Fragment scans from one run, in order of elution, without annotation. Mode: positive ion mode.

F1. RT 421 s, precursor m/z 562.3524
{"peaks": [[562.3536, 100], [526.3422, 26], [526.8412, 19], [131.0763, 10], [527.3476, 7], [559.3217, 2], [559.3516, 2], [103.0807, 2], [353.2462, 2], [201.0988, 2], [491.3037, 2], [132.0798, 2], [117.0950, 1], [241.1940, 1], [527.8472, 1]]}

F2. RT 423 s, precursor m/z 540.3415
{"peaks": [[540.3405, 100], [504.3293, 18], [504.8298, 13], [505.3350, 4], [131.0766, 3], [117.0980, 2], [361.1888, 2], [327.1947, 2], [162.9167, 1], [242.2866, 1], [511.8359, 1], [371.2347, 1], [175.1430, 1], [511.3337, 1], [135.1212, 1], [133.0881, 1], [537.3390, 1]]}

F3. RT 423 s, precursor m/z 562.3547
{"peaks": [[562.3542, 100], [526.3416, 12], [526.8484, 8], [103.0802, 2], [117.0972, 2], [527.3494, 2], [131.0779, 2], [367.3345, 2], [526.2993, 2], [515.3228, 2], [175.1375, 2], [527.8519, 2], [463.2516, 1], [560.3824, 1], [234.1826, 1], [95.0913, 1], [533.3533, 1], [559.3309, 1]]}

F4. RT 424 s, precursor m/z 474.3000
{"peaks": [[474.3012, 100], [438.2918, 26], [438.7946, 21], [439.2919, 7], [165.0945, 6], [201.1005, 4], [131.0763, 4], [149.1016, 4], [139.0293, 3], [121.1052, 3], [177.0981, 2], [160.0635, 2], [174.0980, 2], [147.1199, 2], [389.2442, 2], [109.1081, 2]]}

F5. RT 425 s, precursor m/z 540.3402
{"peaks": [[540.3400, 100], [504.3300, 5], [504.8337, 2], [117.0979, 2], [419.2260, 2], [361.1838, 2], [175.1395, 1], [511.3326, 1], [131.0719, 1], [505.3315, 1], [451.4977, 1], [498.4996, 1], [103.0455, 1], [87.0499, 1], [242.2870, 1], [511.8305, 1], [331.2104, 1], [362.1883, 1], [303.1413, 1], [477.2651, 1], [209.0995, 1]]}

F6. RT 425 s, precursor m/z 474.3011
{"peaks": [[474.3001, 100], [438.2903, 35], [438.7939, 22], [165.0983, 5], [131.0746, 5], [439.2979, 4], [107.0912, 3], [161.1352, 3], [327.1837, 2], [201.1013, 2], [139.0278, 2], [149.1011, 2], [149.1318, 2], [230.1228, 2], [109.1080, 2], [217.1184, 2], [117.0940, 2], [259.1481, 2]]}

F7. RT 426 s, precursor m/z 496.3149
{"peaks": [[496.3138, 100], [460.8029, 5], [467.8123, 3], [389.2201, 2], [135.1226, 2], [479.3183, 2], [124.0448, 2]]}

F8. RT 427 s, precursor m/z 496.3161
{"peaks": [[496.3143, 100], [467.3127, 5], [389.2178, 3], [331.1759, 2], [121.1079, 2], [461.3079, 2], [467.8250, 2], [147.1260, 2], [119.0912, 2], [460.2975, 2], [494.3061, 2], [447.2618, 2], [175.1359, 1]]}

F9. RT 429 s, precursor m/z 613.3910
{"peaks": [[613.3880, 100], [577.3767, 20], [131.0768, 12], [577.8793, 10], [578.3859, 6], [103.0808, 3], [142.9437, 1], [59.0590, 1], [578.8776, 1], [611.3935, 1], [385.2233, 1], [548.3544, 1], [133.0950, 1], [337.1701, 1], [439.3698, 1], [89.0686, 1], [345.2433, 1], [223.1340, 1]]}

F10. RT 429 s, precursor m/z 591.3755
{"peaks": [[591.3739, 100], [555.3638, 22], [555.8654, 15], [131.0758, 12], [556.3708, 7], [103.0827, 2], [589.3947, 2], [151.0790, 2], [117.0972, 2], [556.8671, 1], [589.3577, 1], [132.0800, 1], [588.3552, 1], [589.3241, 1], [588.4019, 1], [556.3188, 1], [575.3404, 1], [357.2366, 1], [201.1038, 1], [275.2119, 1], [327.1765, 1], [555.2762, 1], [555.4442, 1], [133.0928, 1], [189.1102, 1], [230.1225, 1], [403.2293, 1]]}

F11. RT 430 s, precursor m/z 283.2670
{"peaks": [[121.1073, 100], [135.1228, 100], [95.0927, 96], [83.0928, 93], [93.0767, 88], [107.0916, 83], [97.1084, 64], [97.0715, 64], [281.2510, 59], [149.1387, 58], [163.1528, 45], [109.1078, 44], [81.0776, 43], [79.0623, 42], [139.1168, 42], [111.0867, 33], [69.0778, 32], [177.1685, 26], [111.1232, 25], [125.1002, 24], [153.1317, 22], [123.1216, 21], [167.1485, 21], [247.2473, 20], [191.1833, 19], [67.0635, 17], [85.1088, 16], [91.0620, 11]]}

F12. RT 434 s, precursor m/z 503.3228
{"peaks": [[503.3220, 100], [467.3112, 35], [467.8123, 19], [501.3575, 7], [468.3152, 6], [131.0756, 5], [500.3581, 2], [467.7584, 2], [331.2106, 2]]}

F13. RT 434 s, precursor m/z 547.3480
{"peaks": [[547.3482, 100], [117.0977, 3], [518.3420, 2], [511.3372, 2], [487.2822, 2], [491.2792, 2], [375.2010, 2], [518.8473, 2], [545.3732, 2], [433.2461, 2], [103.0471, 2], [184.0794, 1], [523.3348, 1], [255.1600, 1], [511.8392, 1], [345.2448, 1], [99.0865, 1], [175.1391, 1], [236.0761, 1], [317.1538, 1], [519.3530, 1], [87.0500, 1], [488.2816, 1], [505.3247, 1], [269.0522, 1], [318.1634, 1], [115.0829, 1]]}

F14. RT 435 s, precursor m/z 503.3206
{"peaks": [[503.3215, 100], [467.3113, 47], [501.3552, 33], [467.8148, 26], [131.0738, 7], [500.3820, 6], [501.3084, 5], [468.3132, 4], [175.1406, 3], [443.2539, 3]]}

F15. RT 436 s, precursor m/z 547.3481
{"peaks": [[547.3481, 100], [487.2835, 5], [184.0753, 3], [375.1998, 3], [511.8373, 3], [433.2393, 2], [518.8452, 2], [545.3571, 2], [491.2876, 2], [523.3321, 2], [117.0980, 2], [518.3429, 2], [512.3370, 2], [511.3302, 2], [313.1995, 2], [131.0778, 1], [447.3232, 1], [317.1583, 1]]}

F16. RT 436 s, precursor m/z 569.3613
{"peaks": [[569.3604, 100], [533.3501, 6], [142.9446, 4], [419.2314, 4], [533.8506, 3], [361.1885, 3], [117.0995, 3], [501.3766, 3], [175.1395, 3], [165.0961, 3], [477.2655, 3], [99.0873, 2], [303.1470, 2], [95.0929, 2]]}

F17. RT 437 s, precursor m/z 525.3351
{"peaks": [[525.3357, 100], [184.0771, 20], [104.1139, 6], [341.3054, 3], [496.3289, 3], [142.9459, 2], [489.3254, 2], [496.8364, 2], [447.2536, 2], [505.2943, 2], [86.1059, 2], [505.3328, 1], [523.3362, 1], [117.0986, 1], [313.1971, 1], [125.0041, 1], [185.0857, 1], [489.8251, 1], [447.2957, 1], [331.1796, 1], [175.1385, 1], [389.2101, 1], [487.3249, 1], [508.3807, 1]]}

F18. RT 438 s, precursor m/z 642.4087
{"peaks": [[642.4075, 100], [469.3667, 28], [165.0960, 18], [606.3972, 16], [606.9001, 15], [343.2253, 13], [131.0754, 11], [346.2735, 8], [470.3734, 7], [357.2348, 6], [199.0267, 4], [607.4003, 4], [321.2436, 4], [375.2433, 4], [339.2248, 3], [345.2451, 3], [344.2286, 3], [189.1185, 3], [132.0781, 2], [115.0814, 2], [639.4949, 2], [608.4075, 2], [627.3857, 2], [141.0249, 2], [223.1372, 2], [607.8934, 2]]}

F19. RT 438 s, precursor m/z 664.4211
{"peaks": [[664.4208, 100], [628.4132, 17], [131.0753, 11], [628.9069, 9], [345.2419, 7], [661.4572, 5], [629.4145, 5], [133.0930, 3], [487.3331, 3], [189.1172, 3], [230.1196, 3], [373.2274, 3]]}

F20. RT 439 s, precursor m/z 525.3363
{"peaks": [[525.3347, 100], [184.0778, 40], [104.1137, 9], [341.3104, 7], [496.3324, 7], [389.2213, 4], [496.8323, 3], [341.2532, 3], [489.3276, 2], [117.0617, 2], [489.8186, 2], [390.2216, 2]]}

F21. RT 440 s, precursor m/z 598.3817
{"peaks": [[598.3823, 100], [562.3736, 14], [131.0757, 7], [563.3711, 4], [562.8700, 4], [117.0945, 3], [569.8843, 2], [462.2649, 1], [103.0820, 1], [233.1769, 1], [595.3691, 1], [175.1357, 1], [300.2722, 1]]}

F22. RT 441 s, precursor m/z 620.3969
{"peaks": [[620.3942, 100], [584.3848, 6], [584.8861, 4], [131.0754, 4], [117.0967, 3], [617.3927, 3], [585.4007, 2], [103.0457, 2], [591.3979, 2], [321.2442, 1], [133.0944, 1], [233.1773, 1], [165.0941, 1]]}

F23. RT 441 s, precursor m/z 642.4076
{"peaks": [[642.4086, 100], [469.3657, 10], [165.0958, 6], [131.0760, 5], [606.9014, 4], [117.0962, 4], [606.4015, 3], [449.2349, 3], [343.2305, 3], [175.1389, 2], [233.1812, 2], [613.9120, 2], [470.3748, 2], [166.1018, 2], [133.0910, 2], [624.3772, 2], [613.4060, 2], [606.8615, 1]]}

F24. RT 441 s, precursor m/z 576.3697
{"peaks": [[576.3682, 100], [540.3580, 13], [540.8580, 6], [541.3679, 3], [131.0747, 3], [175.1350, 2], [573.3514, 2], [117.1007, 2], [541.8599, 2]]}

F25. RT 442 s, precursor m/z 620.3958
{"peaks": [[620.3953, 100], [131.0741, 3], [584.3860, 3], [175.1366, 3], [584.8818, 3], [117.0972, 2], [165.0969, 2], [405.2135, 2], [591.3948, 2], [592.3880, 1], [233.1824, 1], [389.2582, 1], [617.3920, 1], [585.3839, 1], [447.2962, 1], [115.0825, 1]]}

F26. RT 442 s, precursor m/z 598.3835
{"peaks": [[598.3820, 100], [562.3713, 3], [117.0979, 3], [562.8733, 2], [131.0759, 2], [175.1395, 2], [419.2297, 2], [103.0446, 1], [563.3722, 1], [477.2728, 1], [99.0858, 1], [593.3487, 1], [457.3274, 1], [535.2990, 1], [569.3819, 1], [255.1687, 1], [361.1845, 1], [569.8928, 1], [447.2910, 1], [303.1377, 1], [595.2915, 1], [115.0802, 1], [285.1370, 1], [455.3366, 1]]}

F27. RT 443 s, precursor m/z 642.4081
{"peaks": [[642.4093, 100], [165.0965, 6], [469.3687, 5], [606.8943, 4], [606.4012, 4], [613.4072, 4], [196.1390, 3], [175.1368, 3], [131.0771, 3], [613.9056, 3], [333.1494, 2], [470.3715, 2], [99.0870, 2], [623.3755, 2], [103.0468, 2], [157.1263, 1], [199.0250, 1]]}

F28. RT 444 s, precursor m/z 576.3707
{"peaks": [[576.3691, 100], [547.3633, 4], [117.0979, 3], [540.8622, 2], [175.1366, 2], [549.3288, 1], [573.3992, 1], [547.8643, 1], [540.3636, 1], [233.1783, 1], [389.2563, 1], [313.2035, 1], [108.0915, 1], [375.2026, 1], [541.3789, 1], [491.2831, 1], [157.1277, 1], [371.2353, 1], [573.3483, 1], [103.0461, 1], [548.3716, 1]]}

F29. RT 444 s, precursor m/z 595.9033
{"peaks": [[117.0973, 100], [103.0453, 69], [569.3735, 61], [419.2338, 61], [562.3734, 54], [303.1468, 52], [593.3483, 49], [535.3198, 47], [361.1861, 41], [477.2663, 40], [175.1398, 39], [233.1744, 39], [592.8867, 37], [592.3963, 36], [525.3419, 36], [313.2005, 31], [562.8742, 30], [594.3759, 28], [142.9425, 27], [99.0893, 27], [131.0751, 27], [457.3304, 26], [108.0924, 24], [447.2991, 23]]}

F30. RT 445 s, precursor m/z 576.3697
{"peaks": [[576.3694, 100], [547.3696, 3], [103.0464, 2], [491.2859, 2], [540.8598, 2], [375.2073, 2], [549.3303, 2], [117.0966, 1], [540.3625, 1], [433.2460, 1], [573.3646, 1], [317.1580, 1], [79.0719, 1], [255.1606, 1], [371.2428, 1], [541.3600, 1], [233.1841, 1], [175.1200, 1], [99.0894, 1], [547.8717, 1], [276.0712, 1], [550.3261, 1], [376.2012, 1], [574.4090, 1], [313.2050, 1]]}

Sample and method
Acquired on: impact
Method: LC-MS C18 positive ESI, maXis Impact
Run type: pooled QC
